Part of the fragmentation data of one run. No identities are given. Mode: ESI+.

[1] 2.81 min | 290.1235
80.945:5; 124.079:5; 226.100:5; 244.123:100

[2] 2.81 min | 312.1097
97.028:5; 99.026:5; 133.079:5; 136.057:100; 159.035:5

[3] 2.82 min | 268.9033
136.061:81; 137.061:100

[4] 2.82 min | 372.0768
60.078:18; 85.027:100; 136.061:69; 211.199:4; 313.235:6

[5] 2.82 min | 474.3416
59.075:50; 85.024:75; 109.101:25; 144.096:50; 171.112:25; 203.114:75; 203.130:25; 216.127:100; 255.168:25; 272.183:50; 316.207:25; 332.197:25; 436.348:50

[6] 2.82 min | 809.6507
184.068:100; 184.093:18

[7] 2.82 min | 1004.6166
133.082:4; 177.110:4; 809.656:4; 987.510:4; 987.572:17; 987.647:17; 1004.611:100

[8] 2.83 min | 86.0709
68.050:100

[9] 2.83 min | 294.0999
59.060:4; 99.025:8; 113.035:8; 113.047:4; 119.040:12; 121.067:4; 136.061:100; 137.072:4; 162.082:17; 294.103:12

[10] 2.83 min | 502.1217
136.059:100; 137.059:17; 264.278:34; 266.097:17; 331.040:17; 361.282:17; 466.323:17; 502.128:52

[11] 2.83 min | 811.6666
184.076:100; 811.657:64

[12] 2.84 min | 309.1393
59.056:11; 87.027:11; 91.050:44; 100.034:22; 102.034:11; 128.050:100; 136.069:22; 139.085:11; 146.061:33; 147.021:11; 159.085:11; 174.058:87; 177.093:11; 191.075:11; 263.112:11; 263.123:11

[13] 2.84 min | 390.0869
97.020:14; 122.991:14; 136.067:100; 176.996:14; 178.078:14; 188.069:14; 292.296:14

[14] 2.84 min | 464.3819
60.081:67; 73.047:33; 85.027:67; 86.095:33; 112.895:33; 126.017:67; 135.107:33; 136.051:33; 149.122:33; 201.154:33; 257.179:33; 292.287:67; 328.147:33; 339.262:67; 339.275:33; 343.007:33; 398.321:100; 446.288:33

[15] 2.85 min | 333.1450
95.081:33; 96.920:33; 113.035:33; 116.019:33; 123.080:33; 155.049:33; 155.061:33; 181.074:67; 198.092:67; 198.108:33; 230.124:67; 230.143:100; 243.090:33; 284.093:33; 315.106:33

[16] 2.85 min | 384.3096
60.082:25; 85.026:100; 95.082:25; 114.087:25; 125.130:25; 136.054:25; 144.093:25; 223.206:25

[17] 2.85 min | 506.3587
86.097:5; 104.108:40; 124.998:5; 181.021:11; 184.076:11; 240.089:5; 352.147:5; 365.273:11; 365.284:5; 466.335:5; 506.365:100

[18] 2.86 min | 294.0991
69.036:7; 99.026:7; 113.046:10; 136.062:100; 162.075:7

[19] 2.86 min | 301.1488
70.064:67; 84.053:100; 97.020:33; 98.058:33; 124.086:67; 136.082:33; 136.093:33; 137.071:33; 141.116:33; 152.078:33; 152.088:33; 169.105:100; 181.104:33; 240.219:33

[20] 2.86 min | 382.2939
44.047:33; 69.068:33; 83.083:33; 85.026:33; 111.109:33; 136.062:100; 137.062:67; 139.108:33; 252.258:33; 252.283:67; 264.262:33; 268.102:67; 269.109:67; 282.281:33

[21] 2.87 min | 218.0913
91.055:7; 118.062:17; 130.064:7; 145.075:100; 147.053:66; 157.073:10; 173.068:7

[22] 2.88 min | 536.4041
86.099:6; 104.109:28; 104.119:11; 136.062:17; 147.063:17; 181.021:6; 184.070:11; 281.048:17; 415.017:6; 415.055:6; 415.072:11; 518.357:6; 519.135:6; 536.399:100

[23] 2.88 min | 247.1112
42.029:25; 55.016:25; 58.996:100; 61.009:25; 67.050:25; 72.041:25; 74.005:75; 76.020:50; 84.042:25; 84.080:25; 85.007:25; 85.042:25; 86.093:25; 86.988:50; 88.025:50; 93.068:25; 96.041:25; 98.094:25; 98.986:25; 99.030:50; 101.037:50; 102.033:50; 112.035:25; 113.029:25; 115.048:25; 116.005:25; 116.014:50; 120.077:25; 127.056:25; 130.044:25; 136.056:50; 136.072:50; 144.007:25; 144.076:50; 144.091:100; 162.016:25

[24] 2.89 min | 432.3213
60.076:11; 80.946:11; 85.028:45; 86.092:45; 89.060:23; 109.104:11; 119.083:11; 124.998:34; 136.053:11; 184.078:57; 216.103:11; 313.211:11; 313.238:23; 372.292:11; 372.322:34; 432.316:100

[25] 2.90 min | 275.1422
55.053:33; 67.057:33; 84.047:33; 87.022:33; 95.084:33; 99.023:33; 112.047:33; 114.132:67; 116.011:67; 116.049:33; 116.058:33; 172.115:100; 172.132:67; 257.248:33

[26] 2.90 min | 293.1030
86.045:8; 98.030:8; 112.040:8; 136.056:100; 158.078:8

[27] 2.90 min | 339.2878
41.036:33; 43.054:67; 56.047:33; 57.032:33; 57.067:33; 58.074:33; 67.058:67; 69.069:100; 70.074:33; 71.084:67; 81.068:67; 83.078:33; 85.096:33; 91.056:67; 95.085:67; 95.090:33; 97.096:33; 100.071:33; 104.054:33; 107.087:33; 109.095:33; 112.047:33; 113.097:33; 114.057:33; 120.081:67; 135.117:33; 166.092:33; 248.088:33

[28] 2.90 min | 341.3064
57.067:50; 71.082:100; 91.051:50; 136.064:50; 152.054:50; 165.067:50; 167.086:50; 265.065:50

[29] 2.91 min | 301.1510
70.063:50; 84.056:100; 98.062:50; 124.083:50; 124.995:25; 133.045:25; 136.072:25; 151.093:50; 151.109:25; 152.085:25; 153.114:25; 169.109:75; 256.120:25

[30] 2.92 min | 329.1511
70.061:33; 77.038:33; 91.055:33; 93.065:100; 94.067:33; 98.983:67; 105.074:33; 110.091:33; 111.007:33; 125.039:67; 133.100:100; 133.120:33; 151.126:33; 165.074:33; 182.066:33; 187.120:33; 226.140:67; 240.067:33; 268.257:67; 269.058:33; 312.132:33; 329.148:67

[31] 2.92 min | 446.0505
177.035:100; 179.043:100; 181.038:100; 340.031:100

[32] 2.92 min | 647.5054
184.072:100

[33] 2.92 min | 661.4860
184.070:100; 661.488:10

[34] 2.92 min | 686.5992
86.100:5; 104.108:5; 184.074:100; 185.065:11; 185.078:11; 264.262:5; 265.268:5; 343.025:5; 503.499:11; 503.511:11; 503.524:5; 627.472:11; 627.501:11; 627.536:5; 684.427:5

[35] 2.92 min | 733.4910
184.074:100; 703.577:64

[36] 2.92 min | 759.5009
184.070:100; 185.074:7; 186.074:14; 254.080:7; 282.059:7; 355.059:7; 430.089:7; 487.295:7; 504.092:7; 664.480:7; 700.431:7; 733.556:7; 741.497:7; 757.153:7

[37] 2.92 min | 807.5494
184.072:8; 789.460:12; 789.523:100; 807.543:21

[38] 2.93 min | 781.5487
184.076:9; 262.053:100; 262.085:5; 682.436:5; 741.543:5; 763.472:5; 763.500:5; 781.548:24

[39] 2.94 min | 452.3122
86.088:50; 95.084:25; 96.922:25; 104.104:100; 125.001:25; 131.065:25; 166.072:25; 181.032:50; 184.068:25; 240.082:50; 240.095:75; 266.260:25; 266.288:25; 280.306:50; 364.266:25

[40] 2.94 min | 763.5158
184.072:100; 487.316:25; 745.493:25; 761.508:75; 761.532:75; 761.625:25

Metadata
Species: Homo sapiens
MS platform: ABI Sciex 6600 TripleTOF
Study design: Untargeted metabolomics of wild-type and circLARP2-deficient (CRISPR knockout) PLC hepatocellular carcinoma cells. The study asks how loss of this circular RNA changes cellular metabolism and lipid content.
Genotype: wild type
Strain: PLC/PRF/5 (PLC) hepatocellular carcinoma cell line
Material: Cultured cells
Sample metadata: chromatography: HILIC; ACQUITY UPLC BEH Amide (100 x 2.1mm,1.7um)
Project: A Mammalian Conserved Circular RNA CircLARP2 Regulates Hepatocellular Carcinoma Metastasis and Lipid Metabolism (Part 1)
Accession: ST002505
